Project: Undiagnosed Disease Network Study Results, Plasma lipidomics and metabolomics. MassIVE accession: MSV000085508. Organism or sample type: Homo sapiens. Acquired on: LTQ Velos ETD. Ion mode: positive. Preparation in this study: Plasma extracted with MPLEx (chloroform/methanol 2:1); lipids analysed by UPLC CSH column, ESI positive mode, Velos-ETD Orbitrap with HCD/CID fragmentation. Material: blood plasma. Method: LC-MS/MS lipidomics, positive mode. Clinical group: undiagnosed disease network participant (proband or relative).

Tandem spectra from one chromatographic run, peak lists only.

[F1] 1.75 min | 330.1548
124.0459 (2), 145.0374 (12), 164.1701 (3), 165.1769 (7), 167.0956 (4), 168.7996 (3), 186.0066 (45), 192.2106 (4), 207.1387 (100), 211.0842 (3), 227.1635 (2), 229.1358 (3), 244.9390 (3), 253.1227 (2), 254.0482 (3), 255.2113 (4), 256.2268 (3), 257.2553 (2), 258.2203 (13), 270.2506 (4), 272.2262 (9), 289.1717 (5), 295.2152 (5), 296.7128 (2), 311.3065 (4), 312.1651 (13), 313.2521 (22), 320.8736 (3)

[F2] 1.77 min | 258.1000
99.0273 (34), 128.0073 (7), 135.0844 (3), 142.0048 (4), 152.0737 (14), 168.1655 (5), 181.1129 (7), 184.1722 (5), 185.9563 (22), 186.9904 (10), 199.0138 (5), 199.8755 (4), 211.2610 (8), 214.0086 (13), 216.0891 (8), 216.9065 (23), 223.0390 (23), 226.0990 (3), 230.1546 (40), 230.8773 (6), 238.0876 (14), 240.1144 (77), 241.1984 (100), 245.0820 (4)

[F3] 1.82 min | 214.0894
86.0444 (5), 88.0346 (5), 127.9948 (17), 136.9926 (16), 142.1896 (3), 144.1421 (9), 152.8075 (5), 154.0804 (4), 156.9120 (6), 158.1162 (4), 168.0576 (20), 168.9827 (5), 172.0603 (26), 173.1415 (10), 179.1642 (16), 182.1522 (8), 196.1360 (55), 196.9940 (100)

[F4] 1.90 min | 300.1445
81.0494 (4), 99.1218 (12), 106.0875 (16), 123.1525 (7), 123.9812 (2), 137.0089 (4), 137.8864 (5), 142.9512 (10), 168.0899 (18), 169.0954 (7), 182.2108 (10), 193.0583 (2), 200.1300 (7), 202.0869 (3), 208.9824 (4), 225.9868 (3), 237.0266 (6), 239.8557 (9), 240.9601 (35), 242.0944 (7), 258.1196 (4), 259.3030 (9), 260.2686 (4), 264.1057 (4), 270.8212 (4), 272.0034 (7), 282.1332 (97), 283.1311 (100)

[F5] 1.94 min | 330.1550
72.0720 (1), 87.0789 (1), 106.1081 (1), 130.0754 (1), 133.1598 (2), 145.0785 (7), 151.1807 (2), 157.1442 (1), 165.1116 (5), 186.0803 (24), 207.1024 (100), 252.0376 (1), 253.0583 (4), 256.2156 (1), 258.1476 (5), 268.7792 (2), 270.2890 (2), 272.1764 (6), 284.1796 (5), 285.2438 (4), 285.9283 (2), 288.1914 (3), 289.1563 (1), 295.1800 (1), 302.7628 (4), 311.9521 (5), 313.1122 (15), 320.9277 (2)

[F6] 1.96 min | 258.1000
59.9446 (3), 81.0799 (2), 86.0240 (7), 96.1248 (2), 98.9241 (16), 111.0010 (6), 123.8862 (4), 127.1185 (13), 128.1140 (9), 132.9472 (7), 157.1650 (3), 168.1255 (13), 170.0337 (7), 171.1136 (3), 186.0755 (13), 187.1514 (5), 188.0106 (12), 197.9529 (15), 199.1268 (4), 200.2009 (13), 212.1285 (14), 213.1050 (5), 215.1217 (9), 217.0740 (27), 222.1748 (3), 224.1785 (12), 240.2589 (100), 241.1013 (86)

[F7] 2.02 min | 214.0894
58.0780 (10), 100.0715 (14), 137.1609 (22), 139.0775 (7), 143.1096 (4), 158.0768 (38), 160.8732 (41), 169.1275 (11), 178.1411 (9), 196.1122 (45), 197.1439 (100)

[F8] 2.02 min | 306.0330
120.9821 (13), 138.9928 (33), 148.9884 (10), 226.8860 (3), 247.9797 (2), 265.9907 (8), 275.9863 (2), 288.0227 (2), 306.0330 (100)

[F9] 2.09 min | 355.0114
116.0351 (1), 137.0972 (1), 143.0894 (1), 161.0058 (2), 211.1585 (1), 231.1574 (3), 238.9671 (4), 247.1938 (10), 248.0867 (2), 265.0056 (3), 291.2981 (3), 293.0947 (36), 294.1997 (6), 295.0068 (41), 309.0152 (100), 309.9973 (8), 311.0839 (21), 336.2143 (4), 337.0370 (46), 338.1263 (3)

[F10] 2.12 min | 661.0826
179.0928 (7), 215.1255 (10), 246.9446 (12), 293.0332 (57), 294.1836 (18), 299.0872 (8), 325.3444 (7), 335.1309 (12), 484.1967 (18), 513.0724 (14), 527.1392 (11), 528.1292 (100), 529.2443 (17), 541.1701 (50), 549.4701 (7), 553.1601 (41), 561.3983 (9), 570.9694 (12), 585.2579 (12), 586.2018 (7), 587.3324 (19), 599.0831 (17), 603.1850 (22), 615.1603 (21), 628.3893 (7), 629.2396 (27), 643.3665 (34), 644.2630 (7)

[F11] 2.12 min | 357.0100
143.0817 (1), 160.0608 (1), 229.0826 (1), 240.9977 (1), 247.0925 (11), 248.0964 (1), 252.9971 (2), 267.0131 (3), 295.0090 (1), 295.9940 (1), 296.9875 (17), 310.0089 (1), 311.0032 (15), 313.0185 (1), 338.9980 (1), 357.0088 (100)

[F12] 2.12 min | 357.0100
102.9689 (1), 141.0193 (3), 164.0754 (2), 213.1180 (1), 229.1087 (2), 240.9092 (9), 247.1729 (12), 253.0225 (2), 269.1425 (5), 281.9710 (3), 293.7328 (2), 294.9531 (60), 295.9497 (4), 296.9559 (54), 297.8739 (8), 310.1808 (14), 310.9940 (100), 312.0734 (10), 313.0482 (17), 322.0866 (3), 325.0999 (3), 338.0720 (13), 339.0120 (74), 340.0752 (7), 347.6920 (1)

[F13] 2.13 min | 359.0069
99.0258 (1), 143.0571 (13), 197.1436 (3), 201.0754 (1), 229.1915 (7), 233.1378 (1), 243.0277 (3), 246.9954 (17), 290.1785 (3), 295.9856 (10), 297.0745 (62), 298.0732 (9), 298.9432 (50), 300.1226 (4), 311.1240 (2), 311.9370 (6), 312.9359 (100), 313.9740 (5), 315.0155 (16), 316.2677 (3), 317.1736 (1), 339.3623 (8), 340.9169 (94), 342.0555 (7)

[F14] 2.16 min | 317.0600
181.0055 (1), 188.0904 (2), 188.9360 (1), 207.2287 (2), 211.8569 (2), 219.1040 (3), 228.1112 (1), 243.1319 (1), 253.1765 (5), 255.1330 (5), 256.3133 (8), 257.1919 (1), 258.1530 (3), 271.1186 (100), 281.2417 (1), 288.9936 (52), 290.0704 (9), 294.8411 (2), 299.0637 (83), 300.1052 (2)

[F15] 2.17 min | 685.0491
248.8588 (7), 291.0203 (8), 300.1384 (9), 303.1694 (12), 331.0593 (7), 362.1377 (14), 385.8256 (11), 393.0219 (11), 430.1253 (15), 459.4792 (9), 523.9436 (7), 552.1246 (19), 564.2822 (15), 565.0941 (32), 577.1199 (64), 578.2333 (13), 583.6309 (9), 595.1299 (10), 638.9851 (100), 640.0586 (31), 641.1682 (14), 648.2913 (8), 649.1944 (9), 653.3464 (15), 666.2599 (18), 667.1401 (95), 668.0598 (52), 676.2673 (22)

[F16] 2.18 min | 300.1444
108.9590 (10), 112.0216 (12), 165.1075 (6), 168.0661 (4), 168.9582 (12), 180.1686 (5), 190.0850 (8), 198.1568 (8), 200.1254 (7), 210.9070 (11), 223.1172 (5), 227.1609 (7), 237.0651 (20), 238.0800 (5), 240.0899 (13), 241.7834 (6), 243.8600 (7), 254.0809 (16), 255.0739 (8), 255.9889 (100), 265.3084 (6), 268.0999 (19), 268.9251 (5), 272.0651 (28), 274.1264 (34), 282.2030 (87), 283.2128 (68), 291.9536 (5)

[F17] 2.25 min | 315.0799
156.2040 (7), 183.0437 (9), 185.1030 (4), 211.0326 (18), 219.9478 (4), 225.0928 (8), 227.0697 (3), 239.0282 (4), 255.1893 (6), 257.1662 (33), 258.0910 (11), 269.1873 (12), 271.2430 (35), 272.7874 (8), 283.1500 (28), 287.0384 (5), 295.2150 (12), 296.2002 (17), 297.2085 (100)

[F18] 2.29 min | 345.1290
118.0426 (2), 123.0677 (2), 151.0888 (3), 152.1485 (26), 156.0400 (4), 168.0663 (2), 169.1784 (11), 195.0929 (2), 206.2178 (8), 209.2048 (3), 215.2416 (6), 251.2644 (2), 269.2045 (3), 271.2410 (2), 283.1304 (4), 295.1196 (9), 298.1754 (9), 299.1253 (43), 301.2016 (21), 302.0893 (29), 312.1267 (4), 313.1476 (36), 314.0000 (4), 317.2420 (7), 327.1065 (89), 328.1906 (100), 331.1635 (2), 336.3051 (9)

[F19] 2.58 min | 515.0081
104.9922 (34), 186.9955 (100), 268.9195 (1), 268.9988 (51)

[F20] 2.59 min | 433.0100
104.9922 (54), 133.0860 (3), 186.9954 (100), 268.9180 (1), 268.9987 (16)

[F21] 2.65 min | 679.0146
104.9921 (12), 186.9955 (48), 268.9030 (1), 268.9214 (2), 268.9987 (100), 350.9181 (3), 351.0020 (1)

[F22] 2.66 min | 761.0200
432.9104 (9), 513.4642 (1), 514.9008 (25), 594.9808 (2), 596.1710 (12), 596.9459 (100), 676.9784 (2), 678.8325 (49)

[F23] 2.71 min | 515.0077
104.9921 (34), 186.9954 (100), 268.9986 (49)

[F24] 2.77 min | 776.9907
284.7954 (1), 433.0046 (1), 448.9092 (11), 515.0090 (6), 530.8608 (20), 596.9801 (4), 610.9033 (1), 612.0244 (13), 612.9570 (100), 678.2982 (1), 678.9487 (7), 693.3398 (1), 694.8193 (45), 717.0801 (1), 718.8865 (13), 732.8815 (6)

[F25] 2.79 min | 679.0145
104.9920 (12), 186.9954 (48), 268.9203 (2), 268.9985 (100), 350.9179 (4), 351.0018 (1)

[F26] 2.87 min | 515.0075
104.9922 (33), 128.9536 (6), 144.9279 (4), 181.0842 (1), 186.9956 (99), 204.1813 (2), 251.1021 (100), 252.1052 (17), 268.9178 (3), 268.9987 (52), 269.0723 (1), 351.2452 (1)

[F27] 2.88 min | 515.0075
212.9739 (1), 239.0421 (1), 251.0136 (24), 252.0894 (5), 253.0396 (1), 268.8219 (5), 309.1338 (2), 311.1034 (1), 325.1247 (3), 332.9904 (12), 334.0636 (2), 341.1663 (1), 343.1261 (1), 350.9803 (8), 365.0868 (1), 367.1563 (2), 369.1800 (2), 383.1219 (2), 385.0856 (4), 427.1602 (3), 431.1260 (2), 432.2196 (41), 432.9758 (100), 441.1773 (2), 455.1230 (1), 497.2873 (5), 498.2952 (2), 506.7209 (2)

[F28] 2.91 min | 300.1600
299.1396 (22), 299.9343 (1), 299.9524 (1), 299.9660 (1), 299.9819 (1), 300.0128 (1), 300.0296 (1), 300.0455 (1), 300.0605 (1), 300.0764 (1), 300.1022 (1), 300.1358 (38), 300.1633 (100), 300.2010 (1), 300.2291 (2), 300.2487 (1), 300.2658 (1), 300.2794 (1), 300.2963 (1), 300.3141 (1), 300.3264 (1), 300.3433 (1), 300.3741 (1)

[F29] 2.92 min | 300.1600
82.9276 (2), 128.0700 (2), 137.1809 (2), 137.9360 (2), 156.8779 (2), 169.2102 (2), 177.1541 (2), 185.2205 (4), 200.0813 (3), 212.1787 (2), 213.1640 (2), 215.1691 (2), 225.0857 (2), 228.2842 (2), 241.1052 (17), 242.0661 (5), 244.2433 (2), 254.2216 (2), 254.9814 (3), 256.1356 (4), 257.1259 (21), 259.3132 (7), 268.2446 (3), 272.1623 (5), 273.2696 (2), 281.3484 (2), 282.2095 (16), 283.1948 (100)

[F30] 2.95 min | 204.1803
95.1180 (1), 104.0547 (100), 144.1335 (15), 145.1244 (5), 146.0040 (1), 157.0341 (1), 159.1444 (2), 169.1560 (3), 172.0966 (5), 186.1822 (11), 187.1398 (1), 189.9710 (2)
